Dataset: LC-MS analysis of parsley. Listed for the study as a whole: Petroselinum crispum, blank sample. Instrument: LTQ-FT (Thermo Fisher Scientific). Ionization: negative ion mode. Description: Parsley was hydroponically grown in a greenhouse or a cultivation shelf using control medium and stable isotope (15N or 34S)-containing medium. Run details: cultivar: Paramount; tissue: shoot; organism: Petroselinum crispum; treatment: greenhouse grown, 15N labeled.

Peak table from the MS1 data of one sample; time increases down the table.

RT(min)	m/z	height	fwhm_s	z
41.84	469.1355	1.8e4	19	-
41.87	337.0932	8.9e4	19	1
41.87	505.1488	3.9e4	23	1
41.87	653.3029	3.5e4	17	1
41.87	1035.4494	3.4e4	15	1
41.87	423.1301	3.3e4	19	-
41.87	723.3656	2.6e4	10	1
41.87	463.1251	2.2e4	17	-
41.87	777.2827	2.0e4	15	1
41.90	629.2091	3.7e4	15	1
41.90	377.1820	3.4e4	16	1
41.90	545.2247	3.0e4	17	-
41.90	579.1935	3.0e4	15	1
41.90	515.1774	2.2e4	12	-
41.90	963.4076	1.6e4	10	-
41.94	683.2556	9.3e4	15	1
41.94	569.2243	7.5e4	13	1
41.94	819.3291	3.1e4	13	1
41.94	361.1659	2.1e4	13	-
41.94	499.2400	2.1e4	17	1
41.94	453.2344	1.7e4	15	-
41.94	650.0214	1.7e4	30	-
41.94	613.9099	1.6e4	15	-
41.94	433.1355	1.6e4	32	-
41.98	737.3234	7.1e4	13	1
41.98	691.3179	2.4e4	13	1
41.98	819.3661	2.0e4	15	-
41.98	787.2675	1.9e4	17	1
41.98	709.1990	1.6e4	15	-
42.01	465.2346	6.7e4	19	1
42.01	761.3238	4.7e4	19	1
42.01	521.2244	2.8e4	15	1
42.01	1025.3128	2.7e4	15	1
42.01	837.3406	2.5e4	15	1
42.01	645.2042	2.4e4	17	1
42.01	895.3240	1.7e4	13	1
42.05	393.1770	8.5e4	15	1
42.05	681.1673	5.1e4	15	1
42.05	863.3192	3.0e4	25	-
42.05	765.2824	2.8e4	13	-
42.05	413.1093	2.4e4	20	1
42.05	775.3028	2.2e4	15	1
42.05	581.5910	2.1e4	41	-
42.05	743.2037	2.0e4	13	1
42.05	650.0118	1.9e4	39	-
42.05	715.2466	1.8e4	20	1
42.05	526.1975	1.7e4	6	-
42.08	833.3081	7.7e4	20	1
42.08	785.2510	5.4e4	15	1
42.08	489.2378	5.1e4	15	1
42.08	491.1774	4.5e4	18	1
42.08	669.2612	2.9e4	13	-
42.08	981.2517	2.3e4	13	1
42.08	593.2818	1.9e4	30	1
42.08	631.2612	1.7e4	24	1
42.08	613.9011	1.7e4	41	-
42.12	445.1719	3.7e4	15	1
42.12	431.1926	3.6e4	18	1
42.12	655.1516	3.1e4	13	1
42.12	589.2503	2.7e4	18	1
42.12	891.3509	2.6e4	18	1
42.12	809.2877	2.5e4	15	1
42.12	385.1507	2.2e4	22	1
42.12	369.1195	2.2e4	18	-
42.15	979.3659	6.1e4	14	1
42.15	565.2506	5.8e4	26	1
42.15	515.2712	3.5e4	15	1
42.15	969.4177	3.0e4	16	1
42.15	547.1262	2.4e4	15	1
42.15	519.2452	2.3e4	26	1
42.15	1071.3563	2.0e4	11	-
42.15	567.2087	1.9e4	18	1
42.15	649.1625	1.8e4	16	1
42.15	1035.3184	1.7e4	16	1
42.19	835.3251	3.3e4	20	1
42.19	543.2087	2.2e4	16	1
42.23	593.2089	8.9e4	16	1
42.23	549.2194	5.7e4	18	1
42.23	981.3819	5.0e4	12	1
42.23	971.4338	3.8e4	14	1
42.23	399.0937	1.8e4	22	-
42.27	879.3868	5.5e4	17	1
42.27	433.2083	3.2e4	15	1
42.27	861.4348	2.9e4	20	1
42.27	1009.4488	1.6e4	9	-
42.27	579.1362	1.6e4	15	1
42.31	371.1715	2.7e4	41	-
42.31	585.1596	2.4e4	22	1
42.31	642.3065	1.7e4	24	-
42.35	493.1930	9.0e4	10	1
42.35	373.1870	5.4e4	8	-
42.35	381.1923	3.7e4	17	1
42.35	881.4033	3.5e4	13	1
42.35	797.3451	2.9e4	13	1
42.35	535.1824	2.2e4	13	-
42.35	795.3300	1.8e4	15	-
42.35	941.2927	1.7e4	13	-
42.38	469.1356	7.8e4	13	1
42.38	423.1301	7.7e4	10	1
42.38	651.2506	5.0e4	13	1
